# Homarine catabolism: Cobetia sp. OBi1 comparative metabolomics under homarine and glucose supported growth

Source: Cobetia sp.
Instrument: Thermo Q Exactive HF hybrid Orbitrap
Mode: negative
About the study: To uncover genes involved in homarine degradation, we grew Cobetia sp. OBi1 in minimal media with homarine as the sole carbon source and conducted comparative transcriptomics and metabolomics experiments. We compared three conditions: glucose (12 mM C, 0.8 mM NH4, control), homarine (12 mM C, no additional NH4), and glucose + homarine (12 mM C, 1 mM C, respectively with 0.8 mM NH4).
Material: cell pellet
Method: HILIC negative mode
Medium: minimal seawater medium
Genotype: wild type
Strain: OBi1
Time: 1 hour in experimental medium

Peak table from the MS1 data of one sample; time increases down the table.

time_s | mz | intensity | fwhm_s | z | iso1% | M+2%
1154 | 118.951 | 2.8e4 | 16 | - | - | -
1155 | 99.019 | 2.4e5 | 10 | - | - | -
1155 | 100.003 | 8.5e4 | 17 | - | - | -
1155 | 212.017 | 3.7e4 | 26 | - | - | -
1156 | 61.005 | 3.3e4 | 19 | - | - | -
1157 | 133.040 | 1.4e5 | 17 | - | - | -
1157 | 89.013 | 1.1e5 | 6 | - | - | -
1157 | 117.045 | 5.2e4 | 10 | - | - | -
1157 | 155.036 | 3.5e4 | 5 | - | - | -
1157 | 255.100 | 3.5e4 | 64 | - | - | -
1157 | 219.088 | 3.2e4 | 68 | - | - | -
1158 | 129.030 | 6.8e4 | 23 | - | - | -
1159 | 61.027 | 3.9e4 | 36 | - | - | -
1159 | 320.896 | 3.0e4 | 33 | - | - | -
1161 | 96.976 | 2.6e5 | 8 | - | - | -
1161 | 218.068 | 3.0e4 | 8 | - | - | -
1164 | 98.966 | 8.3e4 | 20 | - | - | -
1164 | 211.074 | 3.0e4 | 16 | - | - | -
1164 | 325.185 | 2.9e4 | 7 | - | - | -
1164 | 192.078 | 2.8e4 | 18 | - | - | -
1165 | 242.105 | 2.9e4 | 22 | - | - | -
1166 | 235.122 | 2.9e4 | 33 | - | - | -
1167 | 154.959 | 2.8e4 | 59 | - | - | -
1167 | 182.955 | 2.8e4 | 8 | - | - | -
1167 | 290.903 | 2.8e4 | 16 | - | - | -
1167 | 68.024 | 2.7e4 | 6 | - | - | -
1169 | 61.002 | 1.0e5 | 8 | - | - | -
1172 | 183.004 | 2.7e4 | 20 | - | - | -
1173 | 125.899 | 6.9e4 | 23 | - | - | -
1173 | 232.084 | 3.4e4 | 41 | - | - | -
1175 | 218.068 | 3.0e4 | 12 | - | - | -
1175 | 123.030 | 2.9e4 | 20 | - | - | -
1175 | 224.930 | 2.8e4 | 18 | - | - | -
1176 | 85.003 | 2.9e4 | 49 | - | - | -
1177 | 93.034 | 2.1e5 | 82 | - | - | -
1177 | 214.081 | 1.7e5 | 28 | - | - | -
1177 | 210.059 | 1.7e5 | 17 | - | - | -
1177 | 141.001 | 1.4e5 | 37 | - | - | -
1177 | 94.029 | 1.1e5 | 23 | - | - | -
1177 | 157.011 | 8.0e4 | 42 | - | - | -
1177 | 148.062 | 4.4e4 | 17 | - | - | -
1177 | 120.031 | 2.9e4 | 5 | - | - | -
1178 | 96.976 | 2.5e5 | 6 | - | - | -
1178 | 88.003 | 1.9e5 | 71 | - | - | -
1178 | 98.966 | 1.3e5 | 12 | - | - | -
1178 | 118.941 | 1.2e5 | 44 | - | - | -
1178 | 123.019 | 8.8e4 | 33 | - | - | -
1178 | 93.019 | 8.7e4 | 6 | - | - | -
1178 | 108.039 | 7.2e4 | 19 | - | - | -
1178 | 146.045 | 6.7e4 | 8 | - | - | -
1178 | 156.996 | 6.5e4 | 5 | - | - | -
1178 | 61.009 | 4.9e4 | 30 | - | - | -
1178 | 206.163 | 4.1e4 | 14 | - | - | -
1178 | 243.100 | 3.3e4 | 37 | - | - | -
1179 | 87.019 | 1.7e5 | 74 | - | - | -
1179 | 158.934 | 4.8e4 | 17 | - | - | -
1179 | 207.089 | 4.4e4 | 19 | - | - | -
1179 | 212.132 | 4.3e4 | 115 | - | - | -
1179 | 227.303 | 4.0e4 | 28 | - | - | -
1180 | 100.003 | 9.1e4 | 41 | - | - | -
1180 | 68.024 | 5.1e4 | 17 | - | - | -
1180 | 195.052 | 3.1e4 | 13 | - | - | -
1180 | 114.055 | 2.7e4 | 31 | - | - | -
1181 | 94.040 | 4.6e4 | 18 | - | - | -
1181 | 188.094 | 3.0e4 | 10 | - | - | -
1182 | 161.083 | 7.3e4 | 22 | - | - | -
1182 | 73.016 | 4.8e4 | 32 | - | - | -
1182 | 61.010 | 3.8e4 | 12 | - | - | -
1183 | 115.050 | 4.3e4 | 43 | - | - | -
1183 | 154.025 | 3.6e4 | 24 | - | - | -
1184 | 90.009 | 2.4e5 | 19 | - | - | -
1184 | 212.018 | 5.1e4 | 25 | - | - | -
1184 | 61.004 | 5.1e4 | 15 | - | - | -
1184 | 239.105 | 2.9e4 | 8 | - | - | -
1185 | 171.067 | 2.7e5 | 41 | - | - | -
1185 | 133.051 | 2.6e5 | 19 | - | - | -
1185 | 121.040 | 2.5e5 | 30 | - | - | -
1185 | 162.067 | 2.4e5 | 29 | - | - | -
1185 | 137.035 | 2.0e5 | 41 | - | - | -
1185 | 65.997 | 2.0e5 | 18 | - | - | -
1185 | 113.035 | 1.9e5 | 288 | - | - | -
1185 | 76.987 | 1.8e5 | 26 | - | - | -
1185 | 161.046 | 1.7e5 | 8 | - | - | -
1185 | 152.046 | 1.5e5 | 21 | - | - | -
1185 | 76.003 | 1.5e5 | 26 | - | - | -
1185 | 160.051 | 1.5e5 | 19 | - | - | -
1185 | 187.062 | 1.5e5 | 19 | - | - | -
1185 | 96.008 | 1.4e5 | 276 | - | - | -
1185 | 144.056 | 1.3e5 | 18 | - | - | -
1185 | 139.051 | 1.3e5 | 18 | - | - | -
1185 | 173.083 | 1.2e5 | 20 | - | - | -
1185 | 140.965 | 1.2e5 | 134 | - | - | -
1185 | 173.046 | 1.2e5 | 20 | - | - | -
1185 | 72.992 | 1.1e5 | 101 | - | - | -
1185 | 134.072 | 1.1e5 | 30 | - | - | -
1185 | 123.019 | 1.1e5 | 6 | - | - | -
1185 | 166.062 | 1.0e5 | 41 | - | - | -
1185 | 135.055 | 1.0e5 | 19 | - | - | -
1185 | 150.030 | 1.0e5 | 19 | - | - | -
1185 | 120.019 | 9.9e4 | 18 | - | - | -
1185 | 216.089 | 9.2e4 | 17 | - | - | -
1185 | 193.073 | 9.1e4 | 7 | - | - | -
1185 | 156.056 | 8.8e4 | 5 | - | - | -
1185 | 178.062 | 8.5e4 | 18 | - | - | -
1185 | 188.057 | 8.2e4 | 9 | - | - | -
1185 | 133.059 | 7.9e4 | 19 | - | - | -
1185 | 104.024 | 7.5e4 | 23 | - | - | -
1185 | 191.057 | 7.5e4 | 20 | - | - | -
1185 | 201.078 | 7.5e4 | 21 | - | - | -
1185 | 179.057 | 7.2e4 | 20 | - | - | -
1185 | 137.046 | 6.9e4 | 9 | - | - | -
1185 | 154.062 | 6.7e4 | 24 | - | - | -
1185 | 107.037 | 6.6e4 | 20 | - | - | -
1185 | 174.067 | 6.5e4 | 42 | - | - | -
1185 | 203.094 | 6.2e4 | 22 | - | - | -
1185 | 147.030 | 6.1e4 | 6 | - | - | -
1185 | 185.083 | 5.9e4 | 20 | - | - | -
1185 | 135.067 | 5.9e4 | 22 | - | - | -
1185 | 205.073 | 5.7e4 | 19 | - | - | -
1185 | 119.035 | 5.4e4 | 16 | - | - | -
1185 | 80.024 | 5.4e4 | 16 | - | - | -
1185 | 158.035 | 5.3e4 | 16 | - | - | -
1185 | 176.046 | 5.3e4 | 18 | - | - | -
1185 | 159.030 | 5.1e4 | 94 | - | - | -
1185 | 96.019 | 5.1e4 | 18 | - | - | -
1185 | 142.040 | 5.0e4 | 7 | - | - | -
1185 | 192.078 | 5.0e4 | 6 | - | - | -
1185 | 200.057 | 5.0e4 | 13 | - | - | -
1185 | 241.084 | 4.9e4 | 13 | - | - | -
1185 | 158.055 | 4.8e4 | 16 | - | - | -
1185 | 177.041 | 4.7e4 | 23 | - | - | -
1185 | 115.029 | 4.7e4 | 21 | - | - | -
1185 | 185.046 | 4.6e4 | 11 | - | - | -
1185 | 61.027 | 4.4e4 | 20 | - | - | -
1185 | 199.062 | 4.0e4 | 17 | - | - | -
1185 | 137.071 | 3.9e4 | 9 | - | - | -
1185 | 153.066 | 3.8e4 | 16 | - | - | -
1185 | 125.071 | 3.6e4 | 30 | - | - | -
1185 | 96.044 | 3.6e4 | 15 | - | - | -
1185 | 172.051 | 3.5e4 | 18 | - | - | -
1185 | 283.629 | 3.4e4 | 57 | - | - | -
1185 | 224.916 | 3.3e4 | 33 | - | - | -
1185 | 182.047 | 3.3e4 | 7 | - | - | -
1185 | 108.032 | 3.3e4 | 21 | - | - | -
1185 | 164.065 | 3.3e4 | 91 | - | - | -
1185 | 180.041 | 3.1e4 | 19 | - | - | -
1185 | 189.041 | 3.0e4 | 15 | - | - | -
1185 | 199.074 | 2.9e4 | 18 | - | - | -
1185 | 100.998 | 2.9e4 | 16 | - | - | -
1185 | 272.922 | 2.9e4 | 17 | - | - | -
1185 | 181.073 | 2.8e4 | 16 | - | - | -
1185 | 139.062 | 2.7e4 | 8 | - | - | -
1186 | 149.046 | 1.7e5 | 19 | - | - | -
1186 | 108.056 | 9.2e4 | 30 | - | - | -
1186 | 228.089 | 7.0e4 | 8 | - | - | -
1186 | 160.062 | 6.4e4 | 30 | - | - | -
1186 | 180.077 | 4.9e4 | 17 | - | - | -
1186 | 126.030 | 4.4e4 | 28 | - | - | -
1186 | 132.020 | 4.4e4 | 6 | - | - | -
1186 | 235.122 | 3.8e4 | 29 | - | - | -
1186 | 112.051 | 3.4e4 | 7 | - | - | -
1186 | 190.062 | 3.1e4 | 19 | - | - | -
1186 | 217.073 | 3.1e4 | 14 | - | - | -
1186 | 196.936 | 2.8e4 | 26 | - | - | -
1186 | 84.044 | 2.7e4 | 9 | - | - | -
1187 | 67.029 | 1.4e5 | 26 | - | - | -
1187 | 93.020 | 7.1e4 | 9 | - | - | -
1187 | 123.030 | 3.7e4 | 9 | - | - | -
1188 | 61.036 | 4.8e4 | 19 | - | - | -
1188 | 211.074 | 3.9e4 | 14 | - | - | -
1188 | 121.059 | 3.5e4 | 19 | - | - | -
1188 | 255.100 | 3.4e4 | 16 | - | - | -
1188 | 78.972 | 3.2e4 | 38 | - | - | -
1188 | 244.084 | 2.9e4 | 15 | - | - | -
1191 | 98.966 | 9.8e4 | 18 | - | - | -
1191 | 134.046 | 2.8e4 | 16 | - | - | -
1192 | 300.980 | 3.0e4 | 12 | - | - | -
1193 | 96.976 | 2.7e5 | 14 | - | - | -
1197 | 61.004 | 2.8e4 | 9 | - | - | -
1198 | 212.019 | 3.1e4 | 5 | - | - | -
1200 | 107.933 | 8.6e4 | 45 | - | - | -
1201 | 96.056 | 6.7e4 | 13 | - | - | -
1202 | 122.035 | 2.7e5 | 7 | - | - | -
1202 | 99.019 | 2.2e5 | 22 | - | - | -
1202 | 96.044 | 2.7e4 | 42 | - | - | -
1204 | 61.001 | 1.4e5 | 11 | - | - | -
1207 | 98.966 | 8.6e4 | 4 | - | - | -
1207 | 61.017 | 5.1e4 | 15 | - | - | -
1207 | 358.881 | 3.2e4 | 7 | - | - | -
1207 | 224.916 | 2.9e4 | 29 | - | - | -
1208 | 96.976 | 2.6e5 | 8 | - | - | -
1212 | 98.966 | 8.2e4 | 7 | - | - | -
1215 | 320.896 | 3.5e4 | 75 | - | - | -
1217 | 211.074 | 2.9e4 | 13 | - | - | -
1219 | 86.024 | 2.3e5 | 4 | - | - | -
1219 | 143.035 | 3.2e4 | 26 | - | - | -
1220 | 90.009 | 1.9e5 | 9 | - | - | -
1220 | 98.966 | 9.9e4 | 7 | - | - | -
1220 | 68.024 | 6.8e4 | 14 | - | - | -
1220 | 228.089 | 6.2e4 | 5 | - | - | -
1220 | 146.045 | 6.0e4 | 15 | - | - | -
1220 | 147.030 | 4.8e4 | 11 | - | - | -
1220 | 162.078 | 4.5e4 | 6 | - | - | -
1220 | 172.051 | 2.9e4 | 47 | - | - | -
1220 | 195.906 | 2.9e4 | 34 | - | - | -
1220 | 208.934 | 2.8e4 | 6 | - | - | -
1220 | 255.100 | 2.7e4 | 17 | - | - | -
1221 | 210.059 | 1.5e5 | 19 | - | - | -
1221 | 265.148 | 1.3e5 | 4 | - | - | -
1221 | 93.020 | 9.7e4 | 16 | - | - | -
1221 | 138.030 | 9.3e4 | 11 | - | - | -
1221 | 94.004 | 6.6e4 | 14 | - | - | -
1221 | 325.185 | 6.4e4 | 7 | - | - | -
1221 | 96.019 | 5.4e4 | 4 | - | - | -
1221 | 137.046 | 5.1e4 | 7 | - | - | -
1221 | 212.018 | 4.4e4 | 44 | - | - | -
1221 | 168.041 | 4.1e4 | 15 | - | - | -
1221 | 203.093 | 3.8e4 | 16 | - | - | -
1221 | 181.073 | 3.8e4 | 3 | - | - | -
1222 | 112.998 | 2.7e5 | 38 | - | - | -
1222 | 228.070 | 9.4e4 | 15 | - | - | -
1222 | 120.030 | 4.4e4 | 10 | - | - | -
1222 | 119.035 | 3.7e4 | 30 | - | - | -
1223 | 96.976 | 2.5e5 | 5 | - | - | -
1223 | 311.169 | 4.7e4 | 5 | - | - | -
1224 | 125.899 | 9.0e4 | 92 | - | - | -
1224 | 157.011 | 7.7e4 | 112 | - | - | -
1224 | 146.024 | 5.9e4 | 17 | - | - | -
1224 | 283.629 | 3.1e4 | 53 | - | - | -
1225 | 114.019 | 1.4e5 | 70 | - | - | -
1227 | 96.976 | 2.7e5 | 5 | - | - | -
1228 | 134.046 | 2.8e4 | 34 | - | - | -
1229 | 227.301 | 3.4e4 | 33 | - | - | -
1229 | 212.134 | 3.2e4 | 10 | - | - | -
1230 | 61.002 | 1.2e5 | 19 | - | - | -
1231 | 98.966 | 8.5e4 | 19 | - | - | -
1231 | 61.009 | 3.1e4 | 28 | - | - | -
1231 | 92.026 | 2.7e4 | 7 | - | - | -
1232 | 61.027 | 4.1e4 | 37 | - | - | -
1233 | 156.996 | 3.3e4 | 59 | - | - | -
1234 | 156.041 | 3.1e4 | 9 | - | - | -
1236 | 132.029 | 3.2e4 | 33 | - | - | -
1239 | 350.871 | 2.6e4 | 6 | - | - | -
1240 | 300.980 | 2.8e4 | 9 | - | - | -
1241 | 312.902 | 3.4e4 | 61 | - | - | -
1243 | 66.009 | 2.4e5 | 4 | - | - | -
1243 | 120.971 | 6.5e4 | 86 | - | - | -
1243 | 80.024 | 3.5e4 | 8 | - | - | -
1243 | 180.041 | 2.8e4 | 26 | - | - | -
1246 | 98.966 | 8.8e4 | 15 | - | - | -
1247 | 93.018 | 2.7e4 | 19 | - | - | -
1248 | 61.027 | 3.0e4 | 17 | - | - | -
1249 | 134.046 | 3.2e4 | 19 | - | - | -
1250 | 169.098 | 2.8e4 | 9 | - | - | -
1251 | 76.987 | 2.2e5 | 5 | - | - | -
1251 | 76.003 | 1.8e5 | 5 | - | - | -
1251 | 181.073 | 3.0e4 | 29 | - | - | -
1256 | 61.001 | 1.8e5 | 6 | - | - | -
1256 | 61.017 | 3.7e4 | 19 | - | - | -
1256 | 134.046 | 2.8e4 | 10 | - | - | -
1258 | 96.976 | 2.4e5 | 9 | - | - | -
1258 | 74.993 | 1.9e5 | 379 | - | - | -
1261 | 98.966 | 6.9e4 | 9 | - | - | -
1262 | 212.133 | 2.7e4 | 17 | - | - | -
1263 | 336.899 | 2.8e4 | 28 | - | - | -
1263 | 61.004 | 2.7e4 | 15 | - | - | -
1269 | 96.976 | 2.5e5 | 7 | - | - | -
1269 | 157.909 | 3.4e4 | 45 | - | - | -
1272 | 61.027 | 3.7e4 | 51 | - | - | -
1273 | 93.020 | 7.9e4 | 10 | - | - | -
1273 | 146.045 | 4.8e4 | 8 | - | - | -
1273 | 134.046 | 3.4e4 | 55 | - | - | -
1273 | 188.094 | 2.8e4 | 30 | - | - | -
1274 | 99.019 | 2.5e5 | 15 | - | - | -
1274 | 212.017 | 3.8e4 | 27 | - | - | -
1274 | 123.030 | 3.3e4 | 19 | - | - | -
1274 | 85.003 | 2.9e4 | 25 | - | - | -
1275 | 61.001 | 2.2e5 | 7 | - | - | -
1275 | 107.037 | 4.4e4 | 18 | - | - | -
1275 | 227.306 | 3.2e4 | 12 | - | - | -
1275 | 120.031 | 2.9e4 | 14 | - | - | -
1275 | 218.068 | 2.8e4 | 11 | - | - | -
1275 | 170.027 | 2.7e4 | 9 | - | - | -
1275 | 226.074 | 2.7e4 | 6 | - | - | -
1275 | 148.961 | 2.7e4 | 64 | - | - | -
1276 | 121.051 | 2.6e5 | 42 | - | - | -
1276 | 61.009 | 3.4e4 | 21 | - | - | -
1276 | 185.046 | 3.1e4 | 17 | - | - | -
1276 | 164.065 | 3.1e4 | 16 | - | - | -
1276 | 242.105 | 2.7e4 | 10 | - | - | -
1277 | 96.976 | 2.5e5 | 13 | - | - | -
1277 | 158.908 | 7.0e4 | 21 | - | - | -
1277 | 227.304 | 3.4e4 | 57 | - | - | -
1277 | 119.035 | 3.0e4 | 17 | - | - | -
1277 | 206.163 | 2.8e4 | 20 | - | - | -
1278 | 102.988 | 3.2e4 | 18 | - | - | -
1286 | 122.987 | 3.0e4 | 68 | - | - | -
1287 | 114.055 | 2.9e4 | 35 | - | - | -
1292 | 121.040 | 1.8e5 | 50 | - | - | -
1292 | 94.004 | 7.4e4 | 7 | - | - | -
1292 | 169.051 | 3.1e4 | 6 | - | - | -
1292 | 243.100 | 2.7e4 | 70 | - | - | -
1295 | 227.202 | 2.7e4 | 4 | - | - | -
1297 | 156.996 | 2.7e4 | 21 | - | - | -
1298 | 107.037 | 3.2e4 | 8 | - | - | -
1298 | 196.936 | 2.7e4 | 76 | - | - | -
1299 | 96.976 | 2.7e5 | 20 | - | - | -
1299 | 212.019 | 2.8e4 | 7 | - | - | -
1301 | 407.903 | 2.7e4 | 5 | - | - | -
1303 | 61.002 | 5.2e4 | 12 | - | - | -
1307 | 90.009 | 2.4e5 | 19 | - | - | -
1307 | 121.040 | 2.2e5 | 22 | - | - | -
1307 | 217.073 | 4.5e4 | 12 | - | - | -
1307 | 61.005 | 3.7e4 | 17 | - | - | -
1307 | 108.032 | 3.4e4 | 21 | - | - | -
1307 | 185.046 | 3.4e4 | 33 | - | - | -
1307 | 192.077 | 3.3e4 | 42 | - | - | -
1307 | 158.055 | 2.9e4 | 9 | - | - | -
1307 | 231.089 | 2.9e4 | 5 | - | - | -
1307 | 125.054 | 2.8e4 | 9 | - | - | -
1309 | 119.024 | 1.4e5 | 49 | - | - | -
1310 | 61.001 | 2.7e5 | 64 | - | - | -
1311 | 66.009 | 2.6e5 | 15 | - | - | -
1311 | 125.035 | 2.2e5 | 49 | - | - | -
1311 | 127.050 | 1.1e5 | 66 | - | - | -
1311 | 123.030 | 4.8e4 | 11 | - | - | -
1311 | 218.068 | 4.4e4 | 11 | - | - | -
1312 | 98.035 | 9.6e4 | 9 | - | - | -
1312 | 238.889 | 2.9e4 | 6 | - | - | -
1313 | 195.906 | 3.3e4 | 47 | - | - | -
1313 | 354.879 | 3.0e4 | 32 | - | - | -
1315 | 96.976 | 2.5e5 | 4 | - | - | -
